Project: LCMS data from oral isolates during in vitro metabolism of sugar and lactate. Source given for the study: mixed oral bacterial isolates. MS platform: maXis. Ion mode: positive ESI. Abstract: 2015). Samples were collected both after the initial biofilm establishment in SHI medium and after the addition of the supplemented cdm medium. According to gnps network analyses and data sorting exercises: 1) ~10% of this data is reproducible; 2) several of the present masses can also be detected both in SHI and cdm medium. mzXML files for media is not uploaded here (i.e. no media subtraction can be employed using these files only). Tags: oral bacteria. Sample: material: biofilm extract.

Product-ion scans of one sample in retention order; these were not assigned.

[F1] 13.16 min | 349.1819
145.961   7; 154.969   8; 158.121   10; 268.256   8; 282.894   8; 302.040   10
347.211   7; 347.270   9; 347.340   8; 349.184   100

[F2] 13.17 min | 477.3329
118.048   3; 172.118   4; 210.091   5; 268.033   3; 275.041   3; 474.411   3
475.099   10; 475.320   26; 475.404   7; 477.334   100

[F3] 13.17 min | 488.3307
216.922   6; 217.119   6; 218.152   7; 226.941   7; 309.214   6; 446.307   7
447.318   10; 485.365   9; 486.416   12; 488.330   100

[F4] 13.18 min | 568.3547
150.128   31; 158.965   19; 172.118   19; 224.110   25; 226.949   18; 335.268   14
497.297   13; 547.051   19; 566.415   14; 568.354   100

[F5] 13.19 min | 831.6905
184.074   100; 217.104   17; 226.961   19; 443.289   12; 477.332   30; 650.580   16
652.598   46; 776.588   16; 828.704   18; 831.683   40

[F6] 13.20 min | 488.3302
116.052   19; 137.110   19; 164.958   19; 167.992   27; 202.100   20; 445.307   65
447.316   37; 457.309   19; 486.411   19; 488.328   100

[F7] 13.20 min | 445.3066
159.091   7; 189.065   8; 226.948   11; 242.928   7; 306.903   9; 403.294   9
442.443   7; 442.727   8; 443.454   14; 445.308   100

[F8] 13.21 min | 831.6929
146.984   14; 150.122   14; 158.962   10; 184.073   100; 461.331   18; 650.579   11
652.595   25; 776.582   13; 829.688   12; 831.683   28

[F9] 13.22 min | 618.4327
150.128   17; 331.960   15; 351.962   20; 415.974   12; 477.995   28; 540.005   47
558.024   13; 615.400   16; 615.441   17; 618.432   100

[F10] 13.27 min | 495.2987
158.965   9; 172.114   6; 310.313   6; 330.277   7; 360.325   11; 492.451   9
492.591   5; 493.329   11; 493.459   11; 495.298   100

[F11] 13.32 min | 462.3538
120.991   4; 150.127   19; 151.132   6; 172.119   4; 222.129   4; 421.297   4
459.315   6; 459.474   4; 460.417   4; 462.352   100

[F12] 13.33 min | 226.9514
128.964   53; 140.979   62; 143.958   62; 158.963   51; 161.975   53; 163.965   56
184.203   59; 185.107   100; 210.129   63; 212.150   58

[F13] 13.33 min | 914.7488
226.949   22; 459.324   31; 461.339   49; 462.352   59; 463.358   32; 471.248   100
475.384   99; 476.387   43; 523.595   21; 776.552   25

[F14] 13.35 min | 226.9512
116.951   77; 139.991   87; 144.963   68; 145.952   81; 158.970   80; 167.180   81
186.105   76; 194.090   100; 209.184   97; 225.156   84

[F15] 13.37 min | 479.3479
437.334   7; 439.136   9; 439.309   10; 440.204   8; 441.312   9; 442.196   7
476.384   12; 477.334   69; 477.405   23; 479.348   100

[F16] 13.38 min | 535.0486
116.053   20; 128.143   4; 172.116   58; 173.119   5; 471.106   100; 472.109   27
473.104   63; 474.104   7; 475.101   4

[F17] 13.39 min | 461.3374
127.037   5; 150.129   10; 151.131   4; 178.033   6; 184.070   4; 188.044   4
198.016   4; 270.979   4; 459.323   26; 461.339   100

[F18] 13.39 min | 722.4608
150.128   7; 151.127   4; 200.952   4; 507.329   24; 508.328   10; 533.345   30
534.347   12; 535.368   4; 685.431   6; 722.464   100

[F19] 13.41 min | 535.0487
116.053   20; 128.141   4; 172.117   48; 173.119   6; 471.105   100; 472.109   21
473.103   57; 474.103   11; 533.362   5

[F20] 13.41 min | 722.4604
150.132   9; 184.071   7; 419.327   9; 471.108   7; 507.326   37; 508.330   12
533.343   19; 534.340   13; 685.434   8; 722.462   100

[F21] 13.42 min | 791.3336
150.126   9; 172.115   26; 184.073   100; 185.079   9; 217.105   7; 471.105   91
472.105   22; 473.101   36; 788.613   13; 789.619   12

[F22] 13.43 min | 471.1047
116.053   25; 128.144   9; 168.972   5; 172.115   54; 288.032   4; 427.135   6
429.139   5; 468.455   6; 469.386   9; 471.104   100

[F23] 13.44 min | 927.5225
422.950   11; 477.320   15; 485.360   11; 491.352   16; 594.855   11; 697.474   13
859.534   100; 860.539   44; 861.543   10; 927.527   13

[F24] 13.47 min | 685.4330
136.112   15; 150.127   21; 184.073   21; 217.101   23; 262.041   10; 317.211   11
480.119   11; 657.174   10; 682.621   12; 685.434   100

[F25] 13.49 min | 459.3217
109.111   6; 173.076   5; 226.949   7; 372.921   5; 416.293   5; 417.329   7
456.306   5; 456.455   8; 457.309   15; 459.322   100

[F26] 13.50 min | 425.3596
116.054   1; 139.136   1; 174.097   2; 268.215   1; 292.852   1; 360.319   1
423.203   2; 423.322   2; 423.364   3; 425.361   100

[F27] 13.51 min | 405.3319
125.002   8; 127.148   8; 135.007   8; 183.115   11; 184.074   16; 264.270   13
345.317   12; 362.910   8; 403.301   19; 405.331   100

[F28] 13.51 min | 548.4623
215.119   31; 223.036   13; 298.338   18; 342.258   43; 473.288   13; 509.319   17
545.477   23; 546.435   17; 546.505   23; 548.464   100

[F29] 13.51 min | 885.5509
172.116   21; 441.300   22; 463.356   47; 464.361   20; 471.106   100; 472.108   19
473.104   39; 474.110   11; 475.106   18; 885.552   41

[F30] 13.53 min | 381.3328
133.064   6; 137.038   10; 163.150   7; 226.949   8; 339.173   8; 339.687   7
366.374   10; 367.356   21; 379.309   12; 381.334   100

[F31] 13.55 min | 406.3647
125.006   6; 135.004   9; 150.026   6; 184.072   14; 264.271   17; 270.972   9
284.248   6; 320.243   6; 346.325   7; 406.364   100

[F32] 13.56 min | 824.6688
172.121   14; 184.075   22; 381.327   21; 405.333   17; 406.362   32; 407.368   17
441.296   100; 442.300   65; 463.354   25; 821.651   16

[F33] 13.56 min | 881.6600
441.294   19; 442.298   12; 459.323   10; 461.338   24; 462.341   5; 463.354   100
464.356   42; 465.365   10; 477.400   8; 881.668   8

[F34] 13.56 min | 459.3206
139.116   14; 282.276   11; 283.278   26; 354.097   11; 419.294   12; 456.325   19
456.445   24; 457.309   21; 457.462   16; 459.321   100

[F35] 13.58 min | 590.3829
150.127   100; 151.128   18; 173.078   83; 216.141   16; 310.308   14; 375.253   17
401.259   28; 587.538   12; 588.546   31; 590.384   70

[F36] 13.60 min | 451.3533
98.099   8; 172.119   14; 215.176   8; 235.046   9; 282.271   8; 283.165   8
298.030   9; 448.374   11; 449.336   58; 451.354   100

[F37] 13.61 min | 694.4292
136.111   14; 150.128   23; 396.144   15; 398.155   11; 424.140   100; 425.142   36
426.136   12; 692.449   12; 692.702   20; 694.429   85

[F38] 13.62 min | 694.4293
150.125   18; 357.267   7; 396.147   12; 424.140   100; 425.143   33; 426.139   11
691.460   9; 691.553   6; 691.786   7; 694.431   74

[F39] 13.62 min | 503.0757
459.315   16; 460.324   10; 461.337   74; 462.341   21; 463.352   100; 464.355   41
465.361   12; 500.345   9; 501.349   9; 501.386   12

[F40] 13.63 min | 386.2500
140.139   9; 157.104   9; 250.918   9; 296.147   12; 304.171   100; 305.175   16
340.362   10; 341.372   9; 384.377   9; 386.252   77

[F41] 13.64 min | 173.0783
120.960   5; 134.104   6; 160.107   4; 173.078   100

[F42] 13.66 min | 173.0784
117.083   5; 134.095   10; 135.104   22; 144.075   7; 145.073   9; 157.084   13
160.100   8; 173.077   100

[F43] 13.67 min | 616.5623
199.126   10; 281.222   9; 441.298   9; 442.299   9; 613.454   14; 613.546   12
614.395   11; 614.466   15; 614.567   16; 616.561   100

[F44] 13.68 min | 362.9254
116.105   32; 119.087   33; 138.983   27; 158.961   59; 171.105   35; 182.103   27
186.203   26; 226.951   93; 284.296   100; 361.226   27

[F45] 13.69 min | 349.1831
90.975   8; 105.107   6; 167.993   8; 184.075   15; 213.018   6; 303.137   8
334.152   6; 347.256   6; 347.343   9; 349.183   100

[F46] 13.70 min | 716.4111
150.127   11; 158.143   7; 158.962   9; 226.954   7; 416.069   9; 647.560   9
713.673   7; 714.656   7; 714.665   6; 716.411   100

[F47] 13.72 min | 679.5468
150.130   5; 172.114   2; 316.066   2; 379.285   3; 441.304   2; 676.296   3
676.674   2; 677.428   2; 677.480   1; 679.548   100

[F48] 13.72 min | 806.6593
150.126   24; 184.071   11; 210.091   11; 388.357   10; 441.295   100; 442.308   17
449.045   30; 679.538   11; 679.546   9; 803.573   8

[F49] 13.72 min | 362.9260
102.089   24; 118.049   15; 137.096   14; 146.060   12; 158.966   32; 167.998   14
226.953   52; 284.294   100; 361.147   16; 361.230   28

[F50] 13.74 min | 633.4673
158.966   14; 345.210   20; 513.418   17; 588.475   13; 630.446   14; 630.500   14
630.597   13; 631.459   100; 631.592   19; 633.468   65

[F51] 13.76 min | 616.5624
150.127   4; 151.128   4; 156.138   6; 173.076   4; 339.246   3; 599.437   3
613.444   4; 613.542   4; 614.457   6; 616.562   100

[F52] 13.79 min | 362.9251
158.964   100; 168.989   13; 172.112   11; 196.965   12; 201.157   11; 226.951   63
228.908   13; 322.977   11; 360.262   12; 361.230   11

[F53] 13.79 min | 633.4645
150.126   25; 158.965   21; 264.265   36; 513.429   22; 574.455   28; 595.504   22
630.458   30; 631.452   83; 631.575   32; 633.466   100

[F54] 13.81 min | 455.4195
149.140   14; 156.138   32; 199.183   100; 217.191   29; 417.317   18; 452.359   14
452.427   15; 453.321   22; 453.358   20; 453.413   17

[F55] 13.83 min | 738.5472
150.127   13; 151.129   3; 173.077   8; 484.317   5; 577.488   3; 735.606   6
736.540   3; 736.610   4; 737.008   4; 738.549   100

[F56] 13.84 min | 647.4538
150.127   28; 151.129   31; 359.220   45; 527.406   23; 607.497   20; 644.438   26
644.611   21; 645.446   69; 645.607   21; 647.454   100

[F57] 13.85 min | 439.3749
121.105   1; 145.088   1; 151.121   1; 185.154   1; 255.214   1; 312.221   1
437.243   2; 437.276   1; 437.349   3; 439.376   100

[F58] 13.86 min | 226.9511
116.975   55; 128.150   68; 142.116   59; 158.963   60; 184.110   63; 184.170   71
185.094   53; 197.107   59; 211.123   100; 225.142   49

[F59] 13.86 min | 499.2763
158.964   2; 226.953   3; 310.308   4; 455.321   2; 458.326   1; 459.325   4
461.340   7; 496.492   3; 497.393   2; 499.280   100

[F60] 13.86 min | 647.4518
150.130   43; 173.081   24; 264.272   16; 325.215   16; 359.221   27; 629.446   19
644.475   16; 644.594   33; 645.445   66; 647.461   100

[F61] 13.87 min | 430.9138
95.089   13; 185.140   14; 189.069   14; 225.151   13; 226.953   100; 312.298   12
413.330   13; 428.433   14; 429.318   29; 429.380   11

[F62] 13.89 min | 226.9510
97.100   44; 109.105   56; 111.114   68; 116.973   60; 143.076   45; 158.964   100
160.868   45; 167.143   60; 213.152   45; 225.187   47

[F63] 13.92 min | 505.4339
150.131   16; 256.262   26; 284.294   30; 461.340   20; 462.344   19; 463.353   100
464.358   25; 465.371   41; 466.370   23; 505.439   57

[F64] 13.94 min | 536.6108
150.130   65; 282.222   18; 474.405   22; 496.262   45; 533.373   46; 533.472   22
534.380   21; 534.420   28; 534.496   57; 536.612   100

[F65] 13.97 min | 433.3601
95.085   13; 131.086   12; 150.125   12; 167.992   11; 226.949   20; 268.230   14
352.116   12; 430.436   16; 431.335   15; 433.364   100

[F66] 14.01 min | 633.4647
134.095   24; 150.128   81; 345.204   39; 573.456   27; 587.444   25; 630.465   50
630.593   38; 631.465   100; 631.543   25; 631.596   52

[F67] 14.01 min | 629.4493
150.127   31; 206.110   18; 345.188   21; 345.202   16; 586.477   17; 626.431   19
627.434   65; 627.500   35; 627.551   28; 629.453   100

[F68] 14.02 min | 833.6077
150.129   13; 186.122   9; 588.525   10; 652.585   10; 794.473   20; 829.693   11
830.662   10; 830.746   12; 831.656   10; 833.610   100

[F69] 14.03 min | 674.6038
150.127   44; 217.101   14; 466.102   15; 468.106   19; 605.528   14; 616.470   14
671.526   15; 672.615   19; 672.644   32; 674.599   100

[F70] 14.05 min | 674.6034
135.101   11; 150.126   57; 169.127   12; 408.730   13; 588.533   13; 589.535   13
632.563   14; 671.557   13; 672.641   24; 674.602   100

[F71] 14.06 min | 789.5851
150.126   10; 158.969   9; 184.073   12; 226.950   13; 588.524   10; 722.555   7
723.547   7; 785.711   7; 787.591   7; 789.583   100

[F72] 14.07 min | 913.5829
218.108   14; 221.247   13; 265.983   13; 305.227   12; 629.493   14; 631.342   12
910.625   18; 911.721   28; 911.767   21; 913.583   100

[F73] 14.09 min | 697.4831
136.113   28; 150.129   46; 151.133   23; 164.143   18; 311.294   28; 588.514   18
694.634   22; 695.499   19; 695.636   27; 697.485   100

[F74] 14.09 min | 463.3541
116.054   10; 195.065   10; 257.033   11; 270.982   10; 379.242   9; 420.245   11
421.347   12; 445.349   9; 461.339   49; 463.355   100

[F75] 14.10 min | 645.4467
136.113   22; 150.127   39; 359.219   39; 360.218   20; 361.240   21; 513.413   16
642.605   21; 643.434   56; 643.599   31; 645.452   100

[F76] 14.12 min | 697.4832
150.128   100; 151.132   35; 217.101   48; 226.955   17; 424.137   18; 630.456   17
677.668   16; 695.526   17; 695.618   33; 697.485   23

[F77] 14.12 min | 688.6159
150.095   15; 150.128   54; 151.129   18; 619.527   100; 620.530   41; 685.531   20
685.651   14; 686.452   21; 686.652   17; 688.613   41

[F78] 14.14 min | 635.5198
150.127   100; 151.131   33; 310.305   15; 347.218   24; 447.200   14; 632.464   25
632.611   18; 633.470   46; 633.609   15; 635.523   67

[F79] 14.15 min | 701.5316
136.110   20; 150.126   40; 158.963   20; 217.105   41; 218.109   14; 335.224   10
635.517   11; 699.491   13; 699.569   13; 701.532   100

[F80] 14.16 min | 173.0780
120.082   9; 121.835   6; 135.101   5; 145.080   6; 158.092   5; 159.089   6
160.106   6; 173.078   100

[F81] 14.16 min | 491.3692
150.126   8; 242.246   8; 270.314   8; 299.320   7; 310.307   9; 432.412   8
447.349   8; 488.418   12; 489.422   15; 491.368   100

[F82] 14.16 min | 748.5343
150.129   27; 151.132   17; 172.117   24; 206.103   48; 235.097   47; 709.380   70
710.382   27; 711.375   35; 746.564   22; 748.537   100

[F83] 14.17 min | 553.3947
150.126   21; 280.271   17; 550.533   21; 550.626   100; 551.324   15; 551.378   64
551.454   23; 551.535   24; 551.635   77; 553.399   96

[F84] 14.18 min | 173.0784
121.072   5; 131.072   5; 135.103   7; 143.067   5; 159.094   6; 159.116   7
160.107   6; 171.103   7; 171.150   4; 173.078   100

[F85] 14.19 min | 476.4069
172.120   13; 270.972   14; 433.348   13; 439.129   12; 456.361   13; 473.107   12
473.373   12; 474.107   17; 474.413   30; 476.408   100

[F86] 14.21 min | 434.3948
136.119   10; 168.998   10; 169.989   11; 237.067   9; 370.104   9; 390.367   29
391.373   20; 418.333   9; 432.329   18; 434.394   100

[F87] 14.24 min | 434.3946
167.993   34; 172.116   23; 237.061   15; 263.066   16; 283.195   15; 368.384   18
390.366   88; 391.377   82; 432.244   21; 434.395   100

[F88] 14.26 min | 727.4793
129.984   19; 150.128   100; 151.131   34; 338.161   15; 370.129   42; 690.493   17
724.562   24; 725.583   18; 725.666   15; 727.478   47

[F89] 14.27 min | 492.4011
90.979   5; 149.131   4; 196.128   10; 270.275   8; 310.312   13; 311.314   6
401.212   4; 451.366   5; 490.435   23; 492.401   100

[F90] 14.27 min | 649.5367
150.127   18; 264.270   8; 359.214   10; 361.237   8; 646.450   8; 646.629   11
647.461   22; 647.523   11; 647.613   9; 649.538   100

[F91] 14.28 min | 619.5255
150.128   100; 173.080   15; 269.947   20; 333.196   15; 393.971   17; 540.006   35
616.565   94; 617.453   55; 617.563   57; 619.517   66

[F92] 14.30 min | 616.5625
134.099   11; 150.129   18; 312.333   13; 329.212   13; 613.455   55; 613.533   16
613.546   17; 614.462   35; 614.551   36; 616.563   100

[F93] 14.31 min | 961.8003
150.126   23; 217.111   18; 226.956   33; 339.292   23; 521.412   19; 661.529   22
957.620   18; 958.609   17; 959.783   37; 961.804   100

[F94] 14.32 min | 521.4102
212.106   3; 270.315   2; 310.310   15; 311.316   4; 332.292   2; 479.338   2
481.344   2; 518.474   5; 519.482   3; 521.412   100

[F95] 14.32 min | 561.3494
150.128   33; 156.137   9; 310.310   42; 311.315   11; 372.233   20; 373.235   16
374.233   16; 559.403   8; 559.494   17; 561.349   100

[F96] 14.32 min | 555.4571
150.131   9; 158.960   5; 226.953   5; 352.902   7; 488.369   7; 552.633   9
553.399   18; 553.447   18; 553.642   6; 555.460   100

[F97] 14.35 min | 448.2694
107.969   5; 124.119   4; 135.011   7; 157.099   4; 167.994   60; 168.998   9
169.987   6; 445.341   9; 446.342   10; 448.269   100

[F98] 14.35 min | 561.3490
150.126   100; 151.129   26; 310.310   44; 372.232   59; 558.493   28; 558.557   28
559.375   37; 559.491   27; 559.552   19; 561.346   42

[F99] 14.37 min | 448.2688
135.014   6; 167.994   94; 168.994   8; 169.987   20; 192.091   5; 243.939   9
445.350   8; 446.313   7; 446.355   7; 448.270   100

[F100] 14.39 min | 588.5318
135.101   8; 147.118   8; 150.128   48; 151.133   8; 444.266   9; 549.303   9
585.418   10; 585.516   12; 586.521   13; 588.534   100

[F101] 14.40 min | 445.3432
135.102   29; 150.128   43; 151.138   21; 167.994   100; 205.082   22; 210.008   27
353.229   22; 442.435   56; 443.327   37; 445.344   95

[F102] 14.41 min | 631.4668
150.128   92; 151.132   46; 158.966   23; 173.081   25; 362.933   38; 430.911   35
628.438   35; 629.457   100; 629.570   47; 631.473   94

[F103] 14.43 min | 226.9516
90.975   38; 111.112   29; 128.145   24; 142.166   33; 158.962   100; 184.206   54
208.166   39; 209.109   30; 211.130   34; 225.139   62

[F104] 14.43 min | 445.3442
138.120   23; 158.965   26; 167.995   100; 173.079   23; 175.061   26; 226.947   28
243.940   52; 443.295   35; 443.331   56; 445.345   89

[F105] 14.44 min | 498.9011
158.964   28; 176.066   14; 226.953   100; 362.930   29; 455.324   19; 457.346   42
459.363   20; 496.404   18; 496.484   45; 497.377   22

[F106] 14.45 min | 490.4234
177.048   27; 184.164   14; 195.058   37; 216.925   33; 223.154   13; 282.281   14
447.363   27; 488.139   16; 488.417   18; 490.424   100

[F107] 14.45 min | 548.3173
136.122   22; 150.128   100; 151.135   28; 229.200   34; 359.199   94; 360.201   22
361.199   68; 362.206   25; 545.486   47; 546.492   49

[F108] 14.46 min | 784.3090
150.128   100; 156.138   44; 184.073   31; 226.952   30; 423.152   52; 425.152   28
485.323   67; 645.537   25; 781.575   34; 784.313   57

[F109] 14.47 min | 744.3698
116.054   24; 135.003   15; 150.128   100; 172.115   30; 226.952   13; 326.059   13
352.173   26; 384.146   85; 386.142   12; 744.374   53

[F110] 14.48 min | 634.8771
136.109   24; 150.128   100; 151.132   23; 158.965   59; 226.950   34; 362.923   24
430.918   41; 631.421   19; 632.478   24; 632.614   36

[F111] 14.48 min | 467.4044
115.966   9; 129.992   9; 172.111   9; 197.980   9; 268.025   12; 426.974   12
464.426   15; 464.534   9; 465.359   13; 467.407   100

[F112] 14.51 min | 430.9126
133.088   11; 148.128   12; 150.127   10; 158.962   33; 161.017   10; 226.952   100
311.290   16; 316.999   11; 362.917   10; 365.022   10

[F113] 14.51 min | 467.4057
131.891   4; 150.133   5; 159.068   4; 188.144   5; 197.966   4; 226.951   7
265.963   4; 311.313   4; 465.367   7; 467.408   100

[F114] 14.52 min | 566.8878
150.128   32; 158.963   80; 226.951   100; 310.323   20; 362.927   43; 430.911   43
431.930   12; 563.552   13; 564.459   19; 564.612   18
